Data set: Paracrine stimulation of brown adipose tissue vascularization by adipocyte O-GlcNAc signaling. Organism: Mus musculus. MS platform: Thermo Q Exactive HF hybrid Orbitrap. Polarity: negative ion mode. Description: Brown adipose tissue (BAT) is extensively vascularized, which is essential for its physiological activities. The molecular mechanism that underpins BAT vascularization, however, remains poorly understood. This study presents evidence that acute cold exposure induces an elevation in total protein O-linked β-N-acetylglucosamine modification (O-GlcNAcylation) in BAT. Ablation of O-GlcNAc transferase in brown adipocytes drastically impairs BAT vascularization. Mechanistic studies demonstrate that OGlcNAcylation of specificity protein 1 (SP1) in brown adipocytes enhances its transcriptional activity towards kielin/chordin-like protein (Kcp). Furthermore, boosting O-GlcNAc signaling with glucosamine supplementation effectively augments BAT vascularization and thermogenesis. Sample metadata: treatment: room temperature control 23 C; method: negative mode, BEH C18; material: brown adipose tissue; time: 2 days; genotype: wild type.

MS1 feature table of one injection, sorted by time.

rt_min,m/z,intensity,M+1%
10.32,186.114,9.7e4,-
10.32,104.035,2.0e4,-
10.32,151.040,1.9e4,-
10.32,233.007,1.9e4,-
10.32,228.160,1.8e4,-
10.33,548.296,2.6e5,31
10.33,760.496,8.7e4,48
10.33,120.079,5.5e4,-
10.33,558.333,4.5e4,-
10.33,127.040,1.4e4,-
10.33,293.212,1.4e4,-
10.33,172.098,1.3e4,-
10.34,616.286,7.7e4,-
10.34,116.072,6.6e4,-
10.34,684.274,2.3e4,-
10.34,279.224,2.3e4,-
10.35,366.226,6.1e4,-
10.35,99.009,1.6e4,-
10.36,269.248,4.7e4,-
10.36,144.965,3.0e4,-
10.37,594.378,5.8e4,28
10.37,858.492,1.7e4,-
10.37,319.264,1.5e4,-
10.38,840.520,2.6e4,-
10.38,347.220,1.8e4,-
10.39,898.582,4.1e4,49
10.39,157.051,1.2e4,-
10.40,506.325,1.0e5,27
10.40,814.503,3.4e4,50
10.40,966.570,1.6e4,54
10.40,580.495,1.2e4,-
10.41,833.520,4.4e4,52
10.43,854.596,2.1e4,-
10.43,353.270,1.8e4,-
10.43,511.226,1.5e4,-
10.43,365.223,1.4e4,-
10.43,403.264,2.1e5,29
10.43,375.252,2.0e5,20
10.43,469.266,7.7e4,23
10.43,464.314,7.5e4,27
10.43,392.242,5.8e4,-
10.43,443.239,3.9e4,-
10.43,655.423,2.1e4,36
10.43,76.817,2.1e4,-
10.43,423.260,1.3e4,-
10.43,459.237,1.2e4,-
10.43,639.540,1.1e4,-
10.44,269.248,6.9e4,21
10.44,279.244,1.3e4,-
10.46,337.236,2.1e4,-
10.46,775.536,2.0e4,-
10.47,659.551,2.0e5,43
10.47,686.572,7.5e4,41
10.47,623.575,2.6e4,-
10.47,165.041,2.5e4,-
10.48,357.280,2.3e5,23
10.49,964.555,2.8e4,-
10.49,882.491,1.5e4,-
10.50,372.312,5.3e4,23
10.50,952.596,3.2e4,53
10.50,752.528,1.5e4,39
10.50,475.338,1.5e4,-
10.52,965.558,1.4e4,-
10.53,883.537,6.2e4,51
10.53,532.301,4.6e4,-
10.53,600.289,1.8e4,-
10.55,459.327,1.5e5,32
10.55,505.332,9.3e4,35
10.55,363.251,5.6e4,21
10.55,898.561,1.6e4,68
10.55,279.242,1.1e4,-
10.56,380.242,2.1e4,-
10.56,582.378,2.0e4,-
10.56,447.333,1.4e4,-
10.57,477.343,2.6e4,-
10.57,489.252,1.9e4,-
10.57,479.224,1.6e4,-
10.58,443.247,2.8e5,18
10.59,393.278,2.3e5,23
10.59,403.306,1.6e5,22
10.59,736.494,4.3e4,45
10.59,369.241,3.2e4,-
10.59,421.299,2.5e4,-
10.59,173.118,1.8e4,-
10.59,379.280,1.5e4,-
10.60,165.979,2.6e5,-
10.60,368.248,1.6e4,-
10.61,490.330,1.6e4,-
10.62,407.295,1.1e5,34
10.63,786.569,3.5e4,49
10.63,232.987,1.3e4,-
10.63,921.492,1.2e4,-
10.64,745.504,1.6e5,-
10.64,174.002,4.2e4,-
10.64,467.286,4.1e4,20
10.64,167.975,2.4e4,-
10.64,742.541,2.2e4,54
10.64,297.280,1.3e4,-
10.65,135.045,1.3e4,-
10.65,876.502,1.2e4,-
